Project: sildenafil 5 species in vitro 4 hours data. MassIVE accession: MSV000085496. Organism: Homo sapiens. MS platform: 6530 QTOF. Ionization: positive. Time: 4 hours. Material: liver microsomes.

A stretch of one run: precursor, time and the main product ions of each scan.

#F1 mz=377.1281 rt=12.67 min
<pre>
136.0498:20.7
137.0500:10.1
166.0923:17.3
213.0738:5.9
225.0780:6.1
226.0929:8.2
227.0919:21.4
228.0955:19.6
239.0811:5.9
241.0908:8.4
242.0867:5.8
255.1183:39.0
256.0978:29.4
268.1099:9.5
269.1032:15.9
270.1112:9.0
283.1164:29.9
284.1258:100.0
285.1299:12.8
303.0589:11.0
312.1620:22.6
331.0879:9.5
</pre>

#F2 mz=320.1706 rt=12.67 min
<pre>
100.0472:100.0
100.1112:2.3
115.0696:14.1
134.8841:9.1
144.0834:12.5
144.1362:12.9
159.8957:21.5
162.0654:7.3
168.9081:11.8
182.9079:3.5
184.9048:7.9
184.9365:4.9
188.9031:11.7
202.9122:56.5
202.9782:3.1
215.8650:15.8
274.8484:5.0
274.9127:3.0
308.7992:10.5
308.8599:3.8
</pre>

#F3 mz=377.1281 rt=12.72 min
<pre>
106.0530:8.2
136.0527:50.4
150.0732:6.4
166.1015:7.3
187.0482:10.7
204.0749:6.8
214.0901:7.2
227.0935:16.8
255.1152:49.3
256.1086:24.1
257.0470:9.8
257.0922:8.1
268.0989:8.3
269.1021:12.1
283.1183:26.4
284.1237:100.0
285.1190:25.5
299.1138:10.4
312.1595:27.8
313.1510:10.9
317.0622:13.3
331.0824:19.5
</pre>

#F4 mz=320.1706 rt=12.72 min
<pre>
100.0061:18.4
100.0493:100.0
109.0801:38.5
116.9643:14.7
125.0646:19.0
130.9550:52.6
138.9679:8.8
141.8158:76.2
141.8393:38.2
141.9121:19.1
141.9806:8.8
160.9056:22.2
172.9342:68.8
172.9987:14.9
184.8946:24.2
184.9708:62.6
202.9089:81.9
214.9462:8.8
244.8407:8.8
256.8279:10.4
260.9982:7.3
310.1305:15.1
</pre>

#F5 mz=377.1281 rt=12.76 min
<pre>
136.0482:33.4
166.0944:9.1
190.0415:10.0
200.0954:6.6
201.0817:9.1
226.0941:8.4
228.0999:15.3
232.8699:13.7
238.0805:11.4
241.0835:10.9
254.0802:6.6
255.1167:35.0
256.0984:23.9
257.0979:7.0
278.8524:8.2
283.1205:30.5
284.1247:100.0
285.1248:19.6
303.0533:7.8
312.1526:34.3
313.1582:6.7
331.0840:9.4
</pre>

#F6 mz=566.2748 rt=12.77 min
<pre>
117.9104:2.8
118.0864:100.0
119.0868:18.4
175.1023:4.3
260.8838:23.1
263.2504:2.3
323.0507:4.2
449.6818:3.6
463.1917:2.0
</pre>

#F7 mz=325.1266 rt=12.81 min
<pre>
112.9678:31.1
113.1330:6.8
120.9481:27.2
120.9754:8.2
127.9011:6.9
134.0200:5.2
138.9935:57.7
139.0995:5.2
148.9043:27.1
154.9011:8.9
159.8893:24.3
171.8602:5.2
173.0255:68.8
181.1491:5.9
184.9019:32.6
194.8717:7.1
202.9116:100.0
216.8653:20.4
216.8997:5.9
220.9313:11.8
222.9250:12.6
280.9919:5.8
</pre>

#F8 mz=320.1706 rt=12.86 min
<pre>
100.0425:15.3
100.9264:4.7
105.0709:33.3
116.9731:17.4
118.0813:4.6
134.8792:37.9
140.9523:10.8
142.9519:8.6
144.9388:30.3
144.9800:4.6
146.9383:15.6
159.9214:4.6
171.0598:49.8
184.8997:23.2
199.0472:5.8
202.9016:100.0
203.9206:4.6
204.9867:14.6
220.9173:24.6
242.8911:22.2
242.9197:11.5
246.8647:6.5
</pre>

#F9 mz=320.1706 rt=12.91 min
<pre>
100.0467:100.0
100.1274:7.1
124.0759:8.2
125.0598:50.2
134.1515:4.7
142.9550:25.5
143.0087:7.7
144.0856:5.6
159.9240:9.6
174.1228:4.8
176.9612:9.4
184.8963:48.0
187.9170:23.5
188.9011:37.6
189.0069:4.7
202.9149:10.3
206.0680:4.1
211.0946:5.4
214.8600:26.6
215.8598:4.9
216.8472:14.1
220.9281:8.1
</pre>

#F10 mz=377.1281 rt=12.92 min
<pre>
119.0553:10.5
136.0526:23.6
159.0349:20.0
166.0973:21.9
169.9790:10.0
184.0560:16.6
217.1131:13.1
220.9120:14.6
226.0903:17.0
227.0952:8.8
241.0617:14.6
241.1197:13.0
243.0867:10.0
254.0633:18.4
255.1196:64.3
258.8640:26.0
267.0816:13.4
269.0981:42.1
283.1189:35.8
284.1272:100.0
302.0301:10.0
331.0859:21.6
</pre>

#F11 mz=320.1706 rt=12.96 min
<pre>
100.0467:100.0
101.0641:27.2
105.0723:6.8
109.0753:8.2
124.1628:5.2
131.0099:5.7
133.9593:6.7
154.9889:21.0
155.0227:21.1
155.1007:3.4
155.8885:21.9
159.9044:3.9
167.0607:13.9
178.8313:2.8
184.9021:15.2
202.9154:39.5
216.0303:3.4
220.9195:6.1
225.8730:6.8
227.7889:2.8
231.0925:2.8
256.8018:16.1
</pre>

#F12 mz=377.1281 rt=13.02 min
<pre>
131.0591:28.5
136.0512:88.0
146.0768:41.8
157.0614:17.3
160.0829:19.1
166.0983:63.4
169.0687:23.5
198.0533:22.8
199.0833:33.5
216.9377:26.6
220.9114:16.4
227.0844:35.4
240.0884:16.4
241.0839:28.6
255.1059:93.3
256.0951:78.3
283.1094:70.6
284.1259:100.0
285.1246:82.5
302.0465:27.8
330.0748:36.5
331.0829:17.1
</pre>
